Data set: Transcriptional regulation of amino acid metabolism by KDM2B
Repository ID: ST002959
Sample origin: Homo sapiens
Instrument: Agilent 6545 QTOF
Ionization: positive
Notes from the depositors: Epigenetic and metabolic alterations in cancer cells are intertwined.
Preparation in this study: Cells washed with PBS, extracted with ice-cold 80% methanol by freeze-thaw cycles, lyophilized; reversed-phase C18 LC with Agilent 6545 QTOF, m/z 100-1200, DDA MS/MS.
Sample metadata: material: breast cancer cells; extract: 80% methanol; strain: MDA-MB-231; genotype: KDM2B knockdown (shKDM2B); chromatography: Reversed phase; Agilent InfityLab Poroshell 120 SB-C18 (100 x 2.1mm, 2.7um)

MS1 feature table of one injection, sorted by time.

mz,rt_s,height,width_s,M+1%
778.4463,72,6.1e5,4,-
422.8739,72,6.0e5,3,-
544.6146,72,6.0e5,5,-
786.4366,72,5.9e5,3,-
570.6388,72,5.9e5,5,-
796.4178,72,5.8e5,3,-
381.9269,72,5.8e5,3,-
798.4162,72,5.6e5,3,-
800.4105,72,5.5e5,4,-
748.5109,72,5.2e5,5,-
844.4416,72,5.0e5,5,-
124.0368,72,4.8e5,4,-
662.5292,72,4.7e5,4,-
842.4440,72,4.4e5,4,-
668.5215,72,4.2e5,3,-
670.5639,72,4.1e5,4,-
497.8450,72,3.8e5,3,-
323.9688,72,3.6e5,3,-
680.4998,72,3.5e5,4,-
340.0473,72,3.5e5,3,-
846.4385,72,3.4e5,3,-
204.9223,72,3.2e5,3,-
750.5076,72,3.1e5,4,-
98.0214,72,3.1e5,3,-
177.0244,72,2.6e5,5,-
521.8240,72,2.6e5,4,-
868.4151,72,2.4e5,4,-
984.3322,72,2.0e5,4,-
161.1281,72,1.7e5,3,-
151.0475,73,1.5e6,5,-
329.9223,73,1.1e6,4,-
250.9953,73,9.8e5,3,-
494.8409,73,9.5e5,3,-
344.8438,73,8.2e5,3,-
331.9192,73,7.9e5,3,-
387.8809,73,7.0e5,2,-
445.8398,73,5.1e5,3,-
426.9156,73,4.8e5,3,-
155.0422,73,4.4e5,4,-
339.9016,73,4.2e5,3,-
370.9541,73,3.8e5,3,-
337.9048,73,3.5e5,3,-
451.8782,73,3.4e5,3,-
281.9427,73,3.2e5,3,-
428.9124,73,2.4e5,5,-
276.9846,73,2.3e5,7,-
378.9241,73,1.5e6,3,-
391.9222,73,1.4e6,4,-
134.0446,73,1.4e6,3,-
368.9565,73,1.2e6,3,-
106.0499,73,1.1e6,6,-
251.9793,73,8.5e5,5,-
399.1440,73,6.7e5,3,-
347.9948,73,6.5e5,5,-
449.8808,73,5.8e5,3,-
246.1803,73,5.8e5,3,-
341.9460,73,5.3e5,3,-
108.0114,73,5.1e5,6,-
556.8402,73,4.9e5,4,-
350.2278,73,4.4e5,3,-
498.8828,73,4.0e5,3,-
441.9306,73,3.6e5,3,-
393.9196,73,3.5e5,3,-
569.8398,73,3.3e5,3,-
509.8369,73,3.3e5,3,-
394.8984,73,3.0e5,3,-
460.9088,73,2.8e5,3,-
371.1022,73,2.7e5,4,-
484.8743,73,2.1e5,4,-
463.9116,73,2.1e5,5,-
307.6518,73,1.7e5,3,-
284.8878,74,1.5e6,5,-
283.9876,74,1.2e6,4,-
205.0678,74,1.2e6,5,-
430.9573,74,8.8e5,3,-
296.0649,74,8.2e5,5,-
438.9280,74,8.0e5,6,-
382.9662,74,7.4e5,6,-
386.9925,74,6.9e5,3,-
511.8820,74,6.9e5,4,-
336.8384,74,6.6e5,7,-
440.9249,74,5.6e5,7,-
462.8051,74,5.2e5,3,-
349.1213,74,5.0e5,3,-
383.9720,74,4.6e5,7,-
216.0625,74,4.1e5,4,-
503.9298,74,4.1e5,2,-
349.9379,74,4.0e5,5,-
500.7794,74,3.8e5,5,-
550.9159,74,3.1e5,3,-
631.8399,74,3.0e5,3,-
297.9668,74,2.8e5,4,-
394.7969,74,2.6e5,6,-
375.0895,74,2.4e5,3,-
326.9723,74,2.3e5,3,-
475.9044,74,2.1e5,4,-
443.9272,74,2.1e5,3,-
390.9982,74,1.7e5,5,-
331.1106,75,1.6e6,7,-
87.0444,75,1.4e6,3,-
387.9766,75,1.3e6,3,-
442.9701,75,1.3e6,5,-
453.9234,75,1.3e6,5,-
502.8242,75,1.2e6,5,-
420.9877,75,1.2e6,4,-
116.9946,75,1.2e6,3,-
404.8468,75,1.1e6,6,-
86.0604,75,1.1e6,4,-
100.9886,75,1.1e6,4,-
350.1045,75,1.0e6,3,-
372.0868,75,9.9e5,3,-
408.9747,75,9.7e5,3,-
551.8986,75,9.1e5,3,-
445.9720,75,7.8e5,4,-
207.9977,75,7.2e5,5,-
254.1490,75,7.1e5,2,-
573.8821,75,7.0e5,4,-
97.0287,75,6.8e5,5,-
440.8226,75,6.6e5,6,-
529.9172,75,5.7e5,3,-
327.9560,75,5.6e5,5,-
500.9283,75,5.5e5,5,-
540.9465,75,5.0e5,3,-
423.9898,75,4.4e5,3,-
252.1071,75,4.4e5,4,-
543.9492,75,4.4e5,3,-
400.0501,75,4.4e5,5,-
565.9309,75,4.4e5,3,-
305.9740,75,4.2e5,3,-
693.8385,75,4.2e5,3,-
507.9370,75,4.1e5,3,-
316.1106,75,3.8e5,3,-
166.0528,75,3.7e5,6,-
578.8207,75,3.5e5,4,-
620.8858,75,3.2e5,3,-
322.1098,75,3.2e5,3,-
481.0167,75,3.1e5,3,-
94.0654,75,3.1e5,3,-
353.0920,75,3.1e5,7,-
627.8947,75,3.0e5,3,-
264.9105,75,2.8e5,5,-
447.9140,75,2.7e5,3,-
521.9665,75,2.6e5,3,-
469.8969,75,2.5e5,3,-
297.1308,75,2.5e5,3,-
238.0441,75,2.4e5,5,-
451.0692,75,2.3e5,5,-
396.9427,75,2.2e5,5,-
459.0348,75,2.2e5,3,-
420.8207,75,2.1e5,4,-
458.0076,75,1.9e5,4,-
523.9067,75,1.9e5,3,-
582.7632,75,1.8e5,4,-
283.0181,75,1.6e5,4,-
338.9014,75,1.4e6,3,-
480.8422,75,1.3e6,4,-
301.0284,75,1.2e6,5,-
112.9998,75,9.3e5,4,-
458.8599,75,8.3e5,3,-
398.8383,75,7.4e5,4,-
622.7836,75,7.4e5,4,-
600.8001,75,6.1e5,3,-
279.0465,75,5.4e5,3,-
562.9289,75,4.8e5,4,-
671.8571,75,4.7e5,3,-
271.0526,75,4.5e5,3,-
139.0856,75,4.3e5,8,-
649.8758,75,3.8e5,3,-
378.0683,75,3.6e5,5,-
485.9545,75,3.5e5,3,-
742.7401,75,3.2e5,4,-
524.8056,75,2.9e5,4,-
502.9998,75,2.3e5,3,-
186.9997,75,2.1e5,5,-
173.1643,76,8.9e5,3,-
269.2832,76,2.2e5,141,-
168.0321,76,2.1e5,4,-
109.0283,76,2.0e5,6,-
706.0617,76,1.9e5,3,-
229.1290,77,5.2e5,3,-
560.7820,77,4.7e5,5,-
179.0634,77,4.3e5,5,-
241.9698,77,2.3e5,3,-
111.0553,77,1.7e5,3,-
560.8839,77,1.7e5,3,-
282.1178,77,1.6e6,6,13
175.0896,77,1.0e6,8,-
489.1135,77,7.1e5,5,-
274.0169,77,6.3e5,3,-
315.1419,77,5.9e5,4,-
181.0328,77,4.0e5,4,-
284.0783,77,3.9e5,4,-
404.0249,77,3.9e5,5,-
389.1789,77,3.8e5,4,-
172.1522,77,3.6e5,10,-
306.0613,77,2.7e5,4,-
728.0447,77,2.3e5,3,-
291.1179,77,1.9e5,6,-
576.6773,77,1.6e5,5,-
196.8645,78,1.3e6,5,-
235.0917,78,7.8e5,5,-
176.0400,78,5.3e5,4,-
414.4195,78,4.5e5,110,-
426.0070,78,3.9e5,7,-
257.0733,78,3.5e5,6,-
452.0536,78,3.1e5,5,-
212.0169,78,2.6e5,5,-
362.9841,78,2.5e5,9,-
750.0267,78,2.4e5,10,-
233.0623,78,1.7e5,7,-
891.9677,78,1.6e5,8,-
115.0367,79,1.4e6,5,-
163.0598,79,6.8e5,12,-
292.1014,79,3.4e5,8,-
364.0373,79,3.2e5,5,-
447.9883,79,2.1e5,5,-
384.9662,79,2.0e5,5,-
474.0348,79,2.0e5,6,-
111.0441,79,2.0e5,29,-
454.7226,79,1.9e5,5,-
412.0349,79,1.7e5,4,-
414.7356,79,1.6e5,4,-
314.7787,79,7.8e5,6,-
354.0766,79,6.0e5,6,-
103.0392,79,5.7e5,20,-
302.0375,79,4.4e5,5,-
511.0954,79,4.4e5,7,-
196.0731,79,3.4e5,5,-
271.0395,79,2.4e5,3,-
430.6962,79,2.0e5,5,-
315.9691,79,1.9e5,5,-
330.7523,79,1.8e5,6,-
304.9439,79,1.8e5,4,-
328.7558,79,1.8e5,4,-
533.0778,79,1.6e5,5,-
223.0116,80,9.6e5,3,-
141.0654,80,6.4e5,5,-
167.0310,80,5.0e5,7,-
372.7374,80,4.7e5,6,-
193.1308,80,4.6e5,4,-
181.0438,80,3.7e5,3,-
342.9703,80,3.5e5,3,-
260.0525,80,2.8e5,5,-
253.9693,80,2.5e5,4,-
228.0212,80,2.3e5,4,-
173.0417,80,2.1e5,7,-
400.9292,80,2.0e5,3,-
113.0598,80,1.6e5,7,-
161.0917,81,1.6e6,4,-
209.0586,81,1.0e6,5,-
298.1000,81,6.9e5,4,-
222.0967,81,6.6e5,7,-
150.1122,81,6.3e5,3,-
337.1595,81,6.0e5,5,-
280.9705,81,3.5e5,3,-
449.0761,81,2.7e5,5,-
134.9961,81,2.6e5,5,-
98.0604,81,2.4e5,8,-
156.0764,81,2.2e5,10,-
212.9530,81,1.8e5,6,-
217.9927,81,1.7e5,3,-
214.9687,81,1.6e5,7,-
216.9221,81,9.9e5,5,-
427.0952,81,6.5e5,5,20
772.0111,81,5.6e5,8,-
448.9723,81,5.1e5,7,-
285.0687,81,5.0e5,7,-
241.0788,81,4.6e5,5,-
218.9190,81,3.3e5,5,-
320.0823,81,2.6e5,5,-
266.8491,81,2.6e5,4,-
633.0067,81,2.5e5,4,-
470.9542,81,2.0e5,5,-
105.0034,81,1.7e5,7,-
263.0867,82,1.4e6,5,-
219.0972,82,1.3e6,6,9
731.9911,82,5.9e5,5,31
793.9925,82,5.1e5,7,-
426.9907,82,5.0e5,19,-
172.0035,82,4.6e5,3,-
226.9511,82,4.0e5,4,-
119.0853,82,3.7e5,5,-
611.0262,82,3.6e5,5,18
393.0522,82,3.4e5,4,-
663.0426,82,3.0e5,3,-
668.0258,82,2.9e5,7,-
351.0680,82,2.7e5,6,-
789.9512,82,2.4e5,6,-
690.0070,82,2.2e5,7,-
178.0705,82,1.7e5,7,-
330.1383,83,1.1e6,5,-
589.0434,83,3.3e5,12,23
641.0598,83,2.1e5,3,-
295.1018,83,1.7e5,5,-
246.0904,84,1.3e6,3,10
625.1146,84,5.5e5,7,15
365.1050,84,5.1e5,4,-
527.1567,84,4.5e5,5,17
189.0731,84,4.5e5,3,-
384.1489,84,4.1e5,5,-
139.0862,84,3.7e5,12,-
730.2379,84,3.5e5,3,28
190.1180,84,2.2e5,4,-
493.9823,84,1.3e6,3,9
546.2029,84,5.0e5,3,30
591.9599,84,3.7e5,4,-
179.6298,84,2.1e5,4,-
522.2021,84,2.0e5,4,-
441.1710,84,1.7e5,5,-
604.0425,84,1.6e5,3,-
594.9929,85,1.5e6,3,-
599.9482,85,1.4e6,4,15
238.0376,85,1.2e6,3,11
413.4169,85,1.2e6,125,-
249.1074,85,1.2e6,4,-
215.0455,85,1.1e6,3,-
855.0645,85,8.4e5,3,-
877.0485,85,7.6e5,3,-
629.9375,85,7.3e5,3,-
571.9511,85,7.1e5,4,-
516.0098,85,7.1e5,3,-
560.0792,85,6.9e5,3,17
299.0843,85,6.6e5,5,-
172.1201,85,6.6e5,3,21
497.9993,85,6.3e5,3,-
958.9907,85,6.1e5,3,-
216.0293,85,6.0e5,3,-
357.2491,85,5.9e5,5,19
569.9771,85,5.8e5,4,-
231.0971,85,5.8e5,5,-
242.0767,85,5.0e5,3,-
473.1180,85,5.0e5,3,18
210.0425,85,4.8e5,5,-
222.9972,85,4.7e5,3,-
259.0915,85,4.7e5,3,-
621.9287,85,4.5e5,4,-
343.2336,85,4.5e5,5,18
314.0842,85,4.4e5,3,-
547.9960,85,4.4e5,4,-
333.1757,85,4.3e5,3,-
899.0270,85,4.2e5,3,-
286.1042,85,4.1e5,3,-
980.9728,85,4.1e5,3,-
363.1867,85,3.9e5,3,-
582.0593,85,3.8e5,4,-
320.1078,85,3.6e5,4,-
214.0890,85,3.5e5,5,-
651.9173,85,3.4e5,4,-
264.1370,85,3.1e5,3,-
368.0220,85,3.1e5,3,-
274.1865,85,2.9e5,3,-
232.0244,85,2.9e5,7,-
405.0086,85,2.5e5,17,-
479.9979,85,2.4e5,2,-
554.9388,85,2.3e5,3,-
689.2109,85,2.2e5,3,32
186.0765,85,2.2e5,4,-
292.1017,85,2.2e5,3,-
216.6313,85,2.0e5,3,-
957.0148,85,2.0e5,3,-
502.0300,85,1.9e5,3,-
589.9191,85,1.9e5,4,-
576.9210,85,1.8e5,3,-
442.1550,85,1.7e5,3,-
921.0124,85,1.7e5,3,-
301.0514,85,1.7e5,3,-
438.1710,85,1.7e5,3,-
935.0290,85,1.6e5,3,-
1057.1003,85,1.6e5,4,-
173.0918,86,1.1e6,3,-
104.0709,86,1.0e6,3,-
526.9535,86,7.6e5,5,24
566.9975,86,5.6e5,3,-
228.0971,86,5.1e5,4,-
176.0371,86,4.3e5,3,-
257.0739,86,3.5e5,3,-
378.1133,86,2.9e5,4,-
110.0601,86,2.8e5,59,-
232.1284,86,2.8e5,3,-
306.1283,86,2.0e5,3,-
893.0431,86,1.8e5,3,-
217.1176,86,1.7e5,3,-
271.0890,86,1.6e5,4,-
487.9957,86,8.0e5,5,15
665.9825,86,6.5e5,3,14
744.0801,86,6.0e5,5,21
372.5446,86,4.3e5,4,-
250.0851,86,3.1e5,3,-
509.9771,86,2.7e5,5,-
687.9642,86,2.6e5,3,-
199.0322,86,2.5e5,3,-
319.0174,86,1.7e5,3,-
177.0503,86,1.6e5,3,-
565.9651,87,1.1e6,5,-
280.1382,87,8.9e5,4,13
293.1699,87,6.1e5,4,12
593.9620,87,5.4e5,4,-
152.0550,87,4.5e5,3,-
582.9921,87,3.5e5,4,-
172.9844,87,3.2e5,3,-
